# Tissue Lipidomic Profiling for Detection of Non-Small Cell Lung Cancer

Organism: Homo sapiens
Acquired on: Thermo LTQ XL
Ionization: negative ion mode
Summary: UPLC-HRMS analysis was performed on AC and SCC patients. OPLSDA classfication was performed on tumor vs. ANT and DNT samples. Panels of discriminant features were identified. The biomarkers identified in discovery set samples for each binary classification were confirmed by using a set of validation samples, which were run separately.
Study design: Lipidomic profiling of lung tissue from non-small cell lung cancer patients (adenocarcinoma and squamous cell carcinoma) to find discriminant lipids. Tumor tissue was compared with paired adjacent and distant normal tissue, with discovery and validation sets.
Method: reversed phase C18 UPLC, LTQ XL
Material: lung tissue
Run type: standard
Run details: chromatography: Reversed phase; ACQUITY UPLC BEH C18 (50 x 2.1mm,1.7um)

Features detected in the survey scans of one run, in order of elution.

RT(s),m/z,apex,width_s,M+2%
701,179.0452,2.8e4,12,-
701,199.0505,2.8e4,15,-
702,217.0724,3.7e4,36,-
702,216.0308,3.6e4,50,-
702,100.9322,3.0e4,36,-
702,210.0495,2.6e4,15,-
703,206.0712,3.9e4,21,-
703,157.0859,3.8e4,72,-
703,272.0576,2.9e4,13,-
703,282.0343,2.7e4,33,-
703,285.2069,2.4e4,16,-
704,134.0456,4.1e4,32,-
704,203.0455,3.8e4,67,-
704,315.0715,3.4e4,8,-
704,112.0390,2.8e4,6,-
704,299.2591,2.8e4,5,-
704,247.0734,2.7e4,9,-
704,455.0688,2.7e4,16,-
705,315.7340,4.0e4,117,-
705,274.0735,3.9e4,34,-
705,240.0523,3.4e4,53,-
705,313.7363,3.3e4,8,-
705,261.0529,3.0e4,25,-
706,507.1120,3.1e4,11,-
706,144.9906,2.9e4,27,-
706,207.9753,2.6e4,6,-
706,185.1174,2.2e4,6,-
708,151.0137,5.2e4,13,-
708,238.0366,4.5e4,121,-
708,275.0689,4.3e4,41,-
708,218.9054,3.8e4,9,-
708,384.9355,3.7e4,21,-
708,181.0791,3.5e4,341,-
708,141.0446,3.3e4,19,-
708,151.0250,2.7e4,13,-
708,411.0726,2.6e4,11,-
708,291.0342,2.4e4,8,-
709,248.9732,4.3e4,109,-
709,258.8435,3.7e4,46,-
709,117.0080,2.8e4,11,-
709,122.0315,2.7e4,14,-
709,246.0781,2.1e4,8,-
710,329.0504,4.8e4,203,-
710,131.0238,3.2e4,15,-
710,191.9454,3.2e4,36,-
710,169.0226,2.9e4,9,-
711,214.0252,4.0e4,82,-
711,303.0712,4.0e4,39,-
711,304.0551,3.7e4,47,-
711,235.0731,3.5e4,8,-
711,311.2228,2.7e4,15,-
712,112.9895,3.2e4,16,-
712,215.9933,2.9e4,15,-
712,255.0719,2.8e4,11,-
712,174.0011,2.4e4,7,-
712,355.0289,2.2e4,8,-
715,228.1600,3.3e4,28,-
715,139.0026,2.5e4,22,-
716,249.0610,3.3e4,7,-
716,226.0156,3.3e4,16,-
716,201.0297,3.0e4,11,-
716,176.8250,3.0e4,15,-
716,143.0432,3.0e4,59,-
716,513.0603,2.8e4,13,-
716,173.1173,2.7e4,11,-
716,176.0343,2.7e4,8,-
717,297.8544,3.1e4,14,-
717,199.8490,3.0e4,13,-
717,373.1416,2.9e4,18,-
717,319.0660,2.6e4,14,-
717,165.0408,2.6e4,9,-
717,186.0411,2.5e4,12,-
717,222.0667,2.5e4,12,-
718,188.0093,4.9e4,311,-
718,156.0192,3.4e4,28,-
718,152.0454,3.0e4,23,-
718,195.9966,2.7e4,8,-
718,183.0383,2.4e4,9,-
719,183.0039,3.4e4,6,-
719,183.0554,3.4e4,14,-
719,253.0729,2.7e4,16,-
719,219.0306,2.6e4,12,-
719,298.0557,2.4e4,6,-
721,324.9425,4.1e4,100,-
721,178.0248,4.1e4,115,-
721,226.0616,3.9e4,60,-
721,142.0227,3.8e4,77,-
721,250.0369,2.3e4,12,-
722,247.9210,3.3e4,12,-
722,136.0027,3.3e4,8,-
722,218.9054,2.8e4,12,-
723,301.0555,5.2e4,42,-
723,175.0139,5.0e4,34,-
723,698.9110,4.6e4,76,-
723,112.9978,4.3e4,79,-
723,223.0255,3.9e4,20,-
723,532.9255,3.7e4,49,-
723,378.9185,3.5e4,35,-
723,173.0541,2.5e4,8,-
724,294.0344,4.7e4,203,-
724,103.0386,3.1e4,19,-
724,162.8924,2.9e4,14,-
724,369.1211,2.7e4,22,-
724,171.8332,2.5e4,8,-
724,288.0891,2.2e4,7,-
725,190.0249,4.2e4,83,-
725,168.0301,3.7e4,49,-
725,219.0669,3.2e4,34,-
725,209.0173,3.1e4,13,-
725,148.0392,3.0e4,13,-
725,135.0381,3.0e4,12,-
726,409.0966,4.6e4,244,-
726,667.0627,3.6e4,32,-
726,199.8492,3.0e4,5,-
726,173.0710,2.6e4,29,-
728,239.0932,3.6e4,28,-
728,320.9625,3.5e4,105,-
728,135.9697,3.3e4,7,-
728,127.0384,3.2e4,25,-
728,210.0493,2.8e4,13,-
728,172.9983,2.4e4,12,-
728,252.0889,2.3e4,14,-
728,277.0553,2.2e4,9,-
728,240.0887,2.2e4,11,-
729,146.0711,3.7e4,67,-
729,131.0431,3.6e4,38,-
729,176.8250,3.1e4,9,-
729,117.0444,3.0e4,48,-
729,187.0410,3.0e4,8,-
729,266.0682,2.9e4,5,-
729,265.0545,2.5e4,12,-
729,299.2589,2.3e4,9,-
730,209.0824,4.9e4,194,-
730,140.0341,3.4e4,31,-
730,354.7047,3.2e4,12,-
730,300.0887,3.1e4,11,-
730,246.0782,3.1e4,11,-
730,199.0505,3.1e4,38,-
730,206.0713,2.9e4,13,-
730,201.0299,2.9e4,20,-
730,144.9906,2.7e4,9,-
730,255.0720,2.5e4,12,-
730,145.0225,2.3e4,11,-
731,134.0458,4.3e4,26,-
731,204.0296,3.9e4,25,-
731,217.0723,3.6e4,55,-
731,229.0725,3.3e4,55,-
731,177.0660,3.0e4,12,-
731,181.0622,2.9e4,19,-
731,129.0445,2.9e4,13,-
731,166.0137,2.7e4,9,-
731,206.0564,2.3e4,9,-
732,176.9613,4.0e4,6,-
732,384.9355,3.9e4,20,-
732,136.0028,3.4e4,16,-
732,228.0409,3.1e4,34,-
732,255.2327,3.1e4,66,-
732,172.0969,2.8e4,8,-
732,173.0540,2.8e4,9,-
732,152.0454,2.7e4,12,-
732,242.0568,2.7e4,14,-
732,442.1205,2.7e4,20,-
732,211.0972,2.3e4,13,-
733,252.0524,4.6e4,74,-
733,212.0822,2.9e4,36,-
733,195.0498,2.7e4,6,-
735,216.0772,2.2e4,11,-
736,249.8076,4.4e4,88,-
736,230.0566,3.7e4,53,-
736,141.0446,3.6e4,18,-
736,127.0136,3.3e4,22,-
736,150.0661,2.6e4,26,-
736,259.8131,2.5e4,19,-
737,180.0301,4.9e4,36,-
737,159.0382,2.9e4,27,-
737,378.9182,2.8e4,9,-
737,209.0173,2.6e4,6,-
738,305.0504,4.3e4,157,-
738,165.0295,3.4e4,20,-
738,340.7848,2.2e4,11,-
739,311.2228,3.9e4,12,-
739,163.0390,3.3e4,31,-
739,119.0335,3.0e4,20,-
740,175.0139,4.1e4,39,-
740,216.0408,4.0e4,38,-
740,223.7977,3.4e4,14,-
740,169.0397,3.3e4,40,-
740,131.0238,3.2e4,13,-
740,295.2277,3.1e4,23,-
740,254.0681,3.0e4,7,-
742,210.9490,3.3e4,20,-
742,271.0739,3.3e4,47,-
742,222.0667,2.8e4,13,-
743,115.0288,4.8e4,526,-
743,240.0314,4.0e4,83,-
743,431.1405,3.6e4,22,-
743,315.0713,3.5e4,32,-
743,210.8833,3.3e4,13,-
743,111.0074,3.0e4,7,-
743,231.0517,2.7e4,11,-
